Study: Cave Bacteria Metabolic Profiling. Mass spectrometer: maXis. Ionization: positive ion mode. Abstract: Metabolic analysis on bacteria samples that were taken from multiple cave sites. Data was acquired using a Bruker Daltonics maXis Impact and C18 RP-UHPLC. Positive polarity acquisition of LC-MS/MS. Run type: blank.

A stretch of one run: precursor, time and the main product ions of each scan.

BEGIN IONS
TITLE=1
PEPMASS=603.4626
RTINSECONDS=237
149.069 67
153.071 71
165.068 85
189.044 71
210.074 88
213.072 68
227.051 64
236.027 67
249.062 78
271.181 67
283.047 70
313.197 65
317.177 125
318.180 107
319.192 172
320.194 132
321.209 188
322.216 101
323.072 63
323.174 69
325.069 71
336.195 93
337.206 999
338.210 176
339.221 521
340.220 112
341.230 101
355.216 182
357.237 103
358.242 79
365.413 65
375.163 64
395.905 68
410.920 65
456.002 64
457.132 79
END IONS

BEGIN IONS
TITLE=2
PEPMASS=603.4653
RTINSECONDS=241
116.968 86
133.087 98
140.988 89
155.003 86
159.035 102
207.097 85
226.063 99
232.013 92
259.003 93
270.211 96
280.980 91
309.141 92
317.179 236
318.183 126
319.194 519
320.195 123
321.210 453
322.217 134
335.185 99
337.205 999
338.210 402
338.698 103
339.217 706
339.309 92
340.220 191
341.192 134
341.231 184
345.211 139
355.210 137
357.228 249
375.127 96
406.042 92
420.859 98
472.286 92
525.105 100
531.341 95
END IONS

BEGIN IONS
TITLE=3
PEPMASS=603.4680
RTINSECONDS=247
125.100 130
173.066 106
185.126 115
225.087 106
226.048 111
265.101 108
277.105 106
281.100 109
285.067 106
285.171 116
301.055 175
317.181 189
318.186 196
319.196 780
320.195 148
321.137 141
321.210 606
325.211 144
326.208 123
331.099 118
335.199 221
337.080 115
337.205 921
338.206 295
339.170 116
339.223 999
340.220 188
341.207 111
353.105 153
355.219 123
356.220 132
357.231 453
357.966 129
360.226 125
369.112 156
380.103 113
END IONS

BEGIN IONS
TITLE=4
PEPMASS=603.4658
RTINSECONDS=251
107.057 99
111.118 90
139.119 82
169.016 103
189.044 91
191.020 84
215.114 96
225.129 82
233.785 82
255.729 91
259.088 96
265.940 80
297.943 91
298.289 82
317.178 119
318.182 205
319.079 95
319.196 550
320.202 203
321.210 495
335.191 88
337.204 999
338.210 156
338.264 92
339.222 992
339.292 102
340.213 175
341.236 131
346.236 90
354.212 88
355.211 234
357.232 169
363.224 116
402.666 92
422.219 83
475.260 96
END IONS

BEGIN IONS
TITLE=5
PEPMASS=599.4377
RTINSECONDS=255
126.057 103
151.110 94
175.149 87
253.106 88
255.093 96
257.081 87
263.085 92
273.073 102
274.952 84
275.090 84
281.210 90
313.233 87
316.100 125
317.180 453
318.182 225
319.125 84
319.192 519
319.250 88
321.211 219
335.190 451
336.267 92
336.682 95
337.205 999
338.204 155
339.220 398
340.042 83
341.200 130
342.193 95
343.143 87
343.196 138
355.210 117
356.210 206
357.226 149
362.262 83
384.764 106
393.047 114
END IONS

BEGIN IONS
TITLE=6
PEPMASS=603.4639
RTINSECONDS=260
182.082 86
194.963 94
200.230 80
202.203 80
213.130 82
228.956 94
231.079 87
233.090 97
249.068 94
287.000 97
298.914 94
303.014 105
304.001 82
312.938 82
316.853 92
317.175 252
318.054 102
318.189 142
319.194 589
320.195 181
321.211 484
322.218 107
323.187 125
327.924 101
337.203 999
338.213 235
339.220 863
340.226 109
354.204 86
355.214 95
356.211 102
357.191 109
357.300 84
358.233 82
429.265 90
547.313 87
END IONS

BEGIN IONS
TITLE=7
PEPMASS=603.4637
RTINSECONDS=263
123.043 94
195.151 101
207.103 84
207.177 88
211.066 82
241.099 93
257.107 125
277.966 175
283.110 85
285.099 102
305.132 89
317.174 135
319.193 498
320.208 90
321.208 293
322.069 86
322.215 109
323.191 142
331.176 82
334.014 84
335.187 174
337.207 999
338.208 128
338.841 102
339.221 894
340.224 123
341.197 102
342.231 90
355.219 129
357.229 313
360.264 85
429.693 82
440.039 82
457.238 101
522.290 96
549.035 86
END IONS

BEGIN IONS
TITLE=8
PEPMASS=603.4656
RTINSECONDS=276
132.894 120
187.073 113
193.066 115
200.243 209
211.072 119
216.917 139
248.993 122
253.088 128
262.325 113
263.044 117
282.034 120
287.128 124
303.066 124
303.218 115
317.181 250
319.191 420
320.198 154
321.206 597
322.214 220
324.095 117
327.230 124
331.217 143
336.193 177
337.205 999
338.210 358
339.222 700
340.215 395
348.228 134
353.056 115
355.212 132
357.180 117
357.232 224
438.511 132
467.173 117
536.790 149
601.238 141
END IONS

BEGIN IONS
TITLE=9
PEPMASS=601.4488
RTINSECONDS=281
95.088 81
112.919 85
129.016 75
177.128 91
200.010 77
200.241 173
210.132 70
212.133 70
235.045 70
238.109 70
241.084 78
270.982 71
274.939 87
279.187 80
297.997 75
305.049 70
309.753 70
317.178 306
317.238 81
318.182 101
319.195 396
321.210 250
322.205 118
335.117 75
335.188 255
337.206 999
338.210 230
339.223 626
340.232 178
355.216 119
357.230 155
358.243 70
360.411 78
386.005 71
418.112 70
598.830 73
END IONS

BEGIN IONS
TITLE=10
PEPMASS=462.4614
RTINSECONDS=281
118.917 57
130.999 98
143.047 59
162.960 58
181.025 62
181.078 57
183.029 85
200.238 999
201.243 170
202.245 106
209.044 59
219.050 56
238.075 56
244.043 57
252.089 72
270.053 56
287.114 57
287.151 76
290.957 57
296.195 57
306.008 56
310.065 54
313.200 55
316.797 55
317.181 106
323.247 91
324.234 55
337.199 70
339.228 95
340.219 64
355.203 58
358.244 62
363.228 55
407.065 55
428.269 63
429.288 58
END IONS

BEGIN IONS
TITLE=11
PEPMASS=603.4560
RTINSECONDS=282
106.091 105
135.122 172
136.893 107
163.150 134
192.997 107
200.141 115
200.233 218
223.061 104
234.990 104
267.092 114
303.215 159
314.198 107
317.176 308
319.194 644
320.193 308
321.209 343
322.228 174
322.288 104
323.238 159
327.181 102
334.152 151
335.176 135
337.205 999
337.690 120
338.212 462
339.221 708
340.223 254
341.236 130
348.099 100
355.212 310
357.233 439
397.033 107
429.010 104
480.125 102
585.297 105
592.267 102
END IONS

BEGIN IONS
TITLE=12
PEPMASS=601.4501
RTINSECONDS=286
93.029 57
133.064 54
168.102 55
217.066 71
231.100 54
265.110 66
277.079 93
287.080 57
288.031 59
291.072 67
299.106 57
313.209 57
317.180 340
318.175 88
319.192 374
320.120 74
320.200 80
321.078 57
321.211 286
322.247 65
323.250 59
330.405 57
333.229 99
335.157 115
335.188 186
336.193 122
337.204 999
338.208 244
339.219 560
339.965 65
340.220 112
343.197 115
357.228 176
363.223 67
379.146 56
573.303 57
END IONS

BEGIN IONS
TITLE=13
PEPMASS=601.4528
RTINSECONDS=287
130.077 84
206.000 80
217.045 81
218.045 82
224.932 75
234.071 94
254.075 77
263.195 85
268.093 84
283.157 75
305.135 103
306.157 88
306.212 77
307.208 84
317.177 480
318.188 89
319.194 506
320.198 146
321.209 404
323.197 76
323.251 76
331.222 91
335.191 280
336.201 122
337.205 999
338.209 203
339.220 584
341.197 103
346.159 102
356.216 107
357.235 162
358.242 88
373.033 81
376.206 93
464.162 81
599.282 154
END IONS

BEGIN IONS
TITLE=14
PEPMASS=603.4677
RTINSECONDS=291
159.015 120
181.120 108
185.015 101
189.101 93
192.075 99
209.095 95
228.980 112
237.048 105
254.921 96
265.143 101
269.162 92
273.000 101
303.186 148
304.077 99
317.182 198
318.188 129
319.197 451
320.199 263
321.208 583
322.210 215
323.234 118
331.213 181
335.193 176
336.678 112
337.205 999
338.206 377
338.954 101
339.218 910
340.224 266
341.224 95
347.068 102
355.209 255
357.231 229
358.238 95
497.422 117
584.363 102
END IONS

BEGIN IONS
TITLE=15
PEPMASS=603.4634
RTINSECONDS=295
85.065 163
95.020 139
123.100 160
145.022 171
158.202 133
187.065 141
187.162 129
229.075 144
261.039 127
295.200 139
301.124 133
305.180 133
315.163 154
317.176 226
319.195 712
321.163 245
321.208 868
322.210 330
323.194 260
336.190 182
337.205 999
337.256 226
338.209 350
339.224 862
339.262 205
340.227 224
341.229 241
343.143 139
355.217 346
357.228 448
357.274 152
359.260 156
365.173 137
403.104 169
414.158 152
508.315 139
END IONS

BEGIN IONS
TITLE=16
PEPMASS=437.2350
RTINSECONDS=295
113.965 89
118.151 97
132.968 83
144.979 94
163.033 106
177.016 82
200.237 999
201.241 182
202.247 186
211.065 183
211.104 83
235.155 94
240.119 94
243.075 90
251.036 85
266.994 92
313.206 85
315.168 100
317.174 121
318.196 100
319.190 117
321.210 226
323.240 92
329.048 82
331.223 127
335.250 86
336.193 83
337.205 222
337.255 98
339.221 209
341.236 189
357.239 162
375.829 100
378.203 90
391.157 108
437.237 491
END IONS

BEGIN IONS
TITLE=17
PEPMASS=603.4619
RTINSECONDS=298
151.044 80
178.049 84
223.239 98
229.050 89
247.090 75
270.736 89
273.096 88
305.170 76
307.201 76
313.209 79
317.177 171
318.107 72
319.125 92
319.190 480
319.244 79
319.284 82
320.200 96
321.211 335
331.150 83
332.968 75
335.185 96
336.195 106
337.204 999
337.242 133
338.213 173
339.178 136
339.221 770
340.221 164
341.238 111
355.223 102
356.236 87
357.229 167
359.279 82
375.062 74
391.275 75
430.505 87
END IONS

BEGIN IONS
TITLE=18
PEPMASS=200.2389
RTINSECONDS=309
86.104 11
105.070 13
110.031 9
114.131 16
116.144 228
117.071 10
117.146 31
200.238 999
END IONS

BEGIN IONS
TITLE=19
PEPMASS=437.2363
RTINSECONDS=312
66.915 121
95.016 128
118.939 128
131.083 140
132.993 132
141.974 161
147.076 138
152.042 132
166.006 121
167.053 134
169.014 126
175.002 126
184.953 145
189.052 136
199.036 155
200.238 725
201.240 381
220.060 140
233.083 151
255.090 216
280.108 168
285.241 153
297.003 147
299.192 126
313.212 264
317.174 289
319.194 226
321.214 383
323.051 145
337.204 440
339.216 392
341.235 174
375.213 126
397.219 128
433.927 153
437.236 999
END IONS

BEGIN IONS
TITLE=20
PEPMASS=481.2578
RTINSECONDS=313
87.077 124
127.008 136
145.974 130
171.035 151
181.032 134
182.920 120
185.009 139
185.930 118
188.034 132
208.128 132
209.150 162
210.027 118
211.072 124
215.061 122
226.979 126
247.086 214
252.961 139
257.237 120
275.714 124
277.181 147
293.100 143
300.014 136
311.193 130
313.210 153
337.207 178
340.218 122
341.238 124
355.184 134
364.835 139
368.997 136
372.656 136
401.246 126
437.239 134
441.178 139
441.370 128
481.264 999
END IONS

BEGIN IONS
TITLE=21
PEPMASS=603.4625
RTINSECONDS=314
128.056 105
141.031 90
163.031 93
171.035 102
207.077 90
212.075 106
229.077 103
259.122 100
271.085 135
278.026 94
286.189 96
291.109 91
298.955 121
317.175 217
319.195 679
321.209 539
322.217 166
323.188 121
328.936 91
331.225 112
335.181 160
337.206 999
338.202 180
339.220 734
339.290 102
340.267 145
341.236 186
342.227 91
355.177 105
355.213 144
357.229 306
359.042 96
360.033 106
379.127 94
436.083 103
567.246 91
END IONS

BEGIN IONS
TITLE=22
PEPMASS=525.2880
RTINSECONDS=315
135.046 121
157.031 121
169.022 132
173.012 142
182.187 108
183.111 108
184.002 139
189.044 108
190.029 114
212.026 114
244.127 126
253.097 124
263.069 108
267.989 117
271.119 108
276.851 128
285.090 117
295.198 128
301.038 119
315.048 130
317.173 352
319.194 185
321.232 137
327.212 107
333.175 126
337.200 112
340.211 116
349.216 116
361.056 114
362.947 112
374.082 116
394.289 108
467.259 112
487.260 140
516.857 119
525.289 999
END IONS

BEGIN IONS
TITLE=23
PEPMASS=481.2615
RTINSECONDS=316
95.082 147
119.089 166
125.097 155
133.076 173
135.120 168
141.022 162
144.974 130
157.024 164
165.029 175
169.099 132
174.004 151
181.065 147
198.061 138
222.067 127
229.077 149
241.072 147
241.173 125
246.859 125
247.074 138
249.059 123
251.090 147
271.096 138
272.082 140
272.131 123
281.087 147
298.316 123
313.082 125
316.666 125
319.131 121
319.197 127
337.284 127
343.220 138
356.778 127
359.121 127
479.223 153
481.264 999
END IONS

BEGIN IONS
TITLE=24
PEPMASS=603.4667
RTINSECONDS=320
72.960 91
163.072 85
205.997 82
207.060 86
220.775 91
233.067 82
252.064 106
252.279 91
272.030 89
276.993 81
290.039 88
307.243 91
317.177 136
319.193 667
320.199 208
321.209 376
331.218 160
335.185 142
336.197 128
337.205 999
338.208 167
339.219 757
340.225 204
341.242 111
344.068 92
346.210 96
348.214 82
349.220 92
353.183 91
353.273 113
355.227 153
356.227 99
357.232 224
359.206 109
567.308 98
582.104 89
END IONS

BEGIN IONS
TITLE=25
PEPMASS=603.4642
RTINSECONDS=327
131.129 128
147.081 106
169.045 109
188.094 125
192.945 106
234.963 116
249.191 120
261.110 104
280.128 108
281.140 123
303.211 109
315.210 135
317.178 273
318.166 131
318.190 113
319.194 509
320.207 249
321.211 539
325.209 142
326.202 104
337.203 999
338.204 162
339.222 702
339.271 116
340.220 277
341.661 123
345.218 128
353.206 181
355.208 126
357.234 324
358.236 220
446.026 113
469.324 121
491.362 113
493.277 108
578.049 108
END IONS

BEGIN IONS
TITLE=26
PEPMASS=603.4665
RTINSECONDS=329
107.057 124
218.034 112
252.058 161
256.085 110
286.148 112
307.222 110
309.187 134
317.147 120
319.195 947
320.201 170
320.277 114
321.211 451
329.203 122
333.166 130
335.179 331
335.298 128
336.189 134
336.715 110
337.206 999
338.210 302
339.171 116
339.218 829
340.223 345
341.198 112
341.234 174
355.215 122
357.230 358
358.245 118
367.738 126
380.259 130
417.295 112
429.211 130
441.174 137
442.261 116
524.190 126
527.952 120
END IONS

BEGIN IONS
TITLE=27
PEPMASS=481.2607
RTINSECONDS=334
125.055 133
142.010 122
149.142 106
169.005 101
170.023 103
172.058 117
180.912 103
186.866 166
191.019 106
192.007 122
201.046 103
207.045 104
213.133 131
234.028 103
234.116 108
235.097 130
235.179 119
241.093 112
242.286 110
253.002 103
283.140 117
304.080 112
309.166 103
313.213 187
320.191 108
323.168 117
331.215 101
338.203 108
339.217 221
351.102 101
369.283 101
385.255 103
416.069 126
429.219 110
459.135 104
481.260 999
END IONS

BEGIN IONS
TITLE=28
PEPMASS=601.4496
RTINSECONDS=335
95.086 122
237.113 110
243.088 107
256.069 112
266.913 102
275.143 110
286.995 103
313.036 110
316.176 105
317.177 463
319.138 140
319.193 699
320.198 115
321.210 444
322.168 107
325.189 117
334.821 109
335.193 291
336.188 224
337.205 999
338.208 310
339.222 904
341.217 124
350.100 119
355.230 121
357.235 105
358.233 107
363.237 109
363.277 107
387.185 105
411.323 105
414.047 126
466.726 127
468.115 110
518.254 109
534.112 105
END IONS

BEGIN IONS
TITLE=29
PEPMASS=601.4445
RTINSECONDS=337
146.094 118
182.047 90
183.100 93
200.235 102
202.099 141
233.058 98
242.085 90
242.992 95
247.116 112
301.169 92
301.197 93
315.083 90
317.178 395
318.178 115
319.193 855
320.110 102
320.200 207
321.211 474
323.261 113
335.188 528
336.185 174
336.266 96
337.102 92
337.205 999
338.210 404
339.223 959
340.229 158
347.935 95
356.229 107
357.234 329
360.260 122
365.128 102
379.158 102
380.933 93
431.211 101
522.490 101
END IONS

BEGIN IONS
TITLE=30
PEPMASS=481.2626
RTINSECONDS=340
88.956 138
141.022 128
143.042 137
146.116 128
159.116 103
165.055 103
172.053 106
186.104 108
189.046 96
201.060 135
211.071 161
219.054 110
243.091 108
247.096 98
248.056 121
255.090 103
261.097 96
263.237 96
270.864 103
286.990 133
314.093 105
320.847 114
321.204 154
322.205 106
328.951 106
333.171 121
335.196 98
336.030 103
339.225 121
357.225 103
359.249 99
429.183 99
433.199 108
450.800 112
477.928 117
481.260 999
END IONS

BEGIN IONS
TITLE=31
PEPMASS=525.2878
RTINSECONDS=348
84.962 132
97.091 86
105.033 92
133.082 95
173.011 86
174.907 111
181.019 103
182.947 84
183.092 86
187.002 94
188.061 103
211.032 90
214.983 87
223.034 100
229.080 182
255.141 92
264.962 86
274.936 94
289.156 106
291.140 84
297.201 103
298.066 89
300.194 101
306.087 84
313.204 100
325.901 94
331.157 87
333.077 90
337.208 86
339.220 128
346.121 101
379.131 87
481.143 103
522.204 92
523.280 82
525.289 999
END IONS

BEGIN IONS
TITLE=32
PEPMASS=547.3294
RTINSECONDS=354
94.067 136
121.106 114
136.935 116
165.049 109
201.005 230
233.013 116
243.301 114
245.060 123
253.065 112
255.017 123
265.088 139
318.187 114
319.192 216
320.199 293
321.209 293
321.242 130
331.219 136
336.166 111
336.791 116
337.206 999
337.262 120
338.207 273
338.808 130
339.216 939
340.229 164
341.264 114
355.213 148
357.228 250
358.239 375
359.253 159
360.229 134
369.986 155
392.180 145
401.234 127
545.308 132
547.322 342
END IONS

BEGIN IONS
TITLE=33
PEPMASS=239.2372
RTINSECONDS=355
91.052 303
92.027 328
102.132 999
110.973 298
121.088 263
122.083 333
127.140 343
128.989 259
131.004 333
135.966 298
142.153 313
142.964 303
147.078 268
151.039 268
158.054 318
158.190 631
167.106 273
167.163 283
169.083 239
174.901 259
179.162 333
183.038 244
184.097 373
184.211 412
185.074 263
186.223 860
191.069 263
193.091 313
199.008 278
200.243 512
201.237 259
207.060 323
208.111 268
212.055 288
219.094 249
223.096 249
END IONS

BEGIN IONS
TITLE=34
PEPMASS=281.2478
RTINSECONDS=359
81.068 375
91.061 342
92.941 320
95.102 480
97.067 370
97.103 342
105.073 464
107.088 375
109.099 397
111.124 353
117.070 359
119.082 348
121.104 353
123.043 315
124.119 320
135.073 331
135.117 541
145.020 370
149.025 320
149.157 331
151.005 348
158.002 342
158.189 409
165.162 309
172.110 320
172.210 640
175.146 331
186.220 999
195.067 320
200.238 574
204.940 353
212.148 320
221.111 381
228.272 640
257.075 320
267.154 364
END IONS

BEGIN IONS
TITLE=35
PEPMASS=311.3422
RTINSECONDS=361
91.054 62
97.991 79
101.951 58
102.130 56
109.105 50
115.007 56
125.982 51
128.991 68
133.030 60
153.130 54
154.980 50
159.118 55
159.974 63
161.092 50
169.019 58
174.124 52
175.123 65
181.059 58
182.885 57
184.078 61
185.207 100
186.221 267
197.119 60
210.088 69
220.872 64
229.075 53
237.076 56
246.038 58
251.127 53
270.315 999
271.319 168
272.324 51
273.254 64
287.185 67
295.194 114
297.177 52
END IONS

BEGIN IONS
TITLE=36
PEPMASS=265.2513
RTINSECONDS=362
77.037 124
80.057 184
99.079 112
102.127 114
109.095 129
110.980 112
114.124 165
131.008 119
145.943 150
147.122 153
150.110 104
159.005 121
161.050 112
169.070 124
173.053 129
179.043 119
184.206 141
184.985 148
186.223 999
187.232 114
188.146 131
195.082 143
196.063 206
197.094 175
199.971 124
203.022 116
211.060 158
227.059 238
229.065 114
229.104 162
232.071 162
243.032 131
246.228 143
249.100 153
257.052 119
260.997 109
END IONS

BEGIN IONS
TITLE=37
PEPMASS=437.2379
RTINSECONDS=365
121.984 96
140.901 112
151.039 101
161.997 117
173.018 107
179.075 109
200.239 443
201.243 190
214.048 101
228.990 106
238.079 109
243.041 115
265.088 127
267.115 117
267.998 96
268.090 96
270.315 999
271.318 330
275.147 203
277.079 99
285.141 96
300.149 115
303.118 143
307.885 109
317.171 218
318.182 104
321.213 166
329.120 102
331.215 201
332.218 97
337.196 255
338.168 101
339.227 247
397.806 122
419.169 114
437.236 794
END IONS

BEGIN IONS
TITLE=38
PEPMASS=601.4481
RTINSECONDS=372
130.999 125
149.072 119
173.009 113
222.957 123
229.926 115
237.094 139
291.225 160
317.180 534
319.101 125
319.198 978
320.179 117
321.209 559
323.229 188
332.037 135
335.186 276
336.197 197
337.204 999
338.208 321
339.221 438
341.892 131
345.090 135
349.242 115
353.184 149
353.288 143
355.218 113
356.228 145
357.241 283
361.204 117
362.221 135
371.203 131
384.234 125
384.990 170
400.192 137
434.105 123
544.063 145
556.246 115
END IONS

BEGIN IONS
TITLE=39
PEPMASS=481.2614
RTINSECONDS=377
95.024 142
113.130 89
147.037 92
171.033 86
176.987 113
179.138 97
184.982 97
189.001 88
201.246 104
214.127 91
232.053 95
242.075 98
263.082 105
276.262 83
298.865 111
303.111 103
309.124 92
313.207 161
314.286 83
318.973 85
319.203 89
321.223 101
327.816 94
335.201 94
337.003 89
337.201 94
341.187 97
366.196 98
372.119 92
379.096 91
387.812 91
395.189 108
418.226 91
419.340 86
447.190 91
481.263 999
END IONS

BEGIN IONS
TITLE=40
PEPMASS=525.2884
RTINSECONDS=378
124.039 92
155.000 97
159.989 95
174.012 77
184.013 82
184.062 90
190.081 95
192.021 77
204.047 82
210.080 116
211.060 102
215.060 99
219.088 80
226.102 81
243.092 188
247.087 89
248.047 85
255.087 80
257.094 81
260.099 82
261.100 224
273.090 77
280.101 86
283.050 88
313.205 80
322.044 78
337.153 82
342.227 78
354.091 77
365.242 84
371.232 81
416.138 81
460.154 78
475.151 88
506.873 85
525.287 999
END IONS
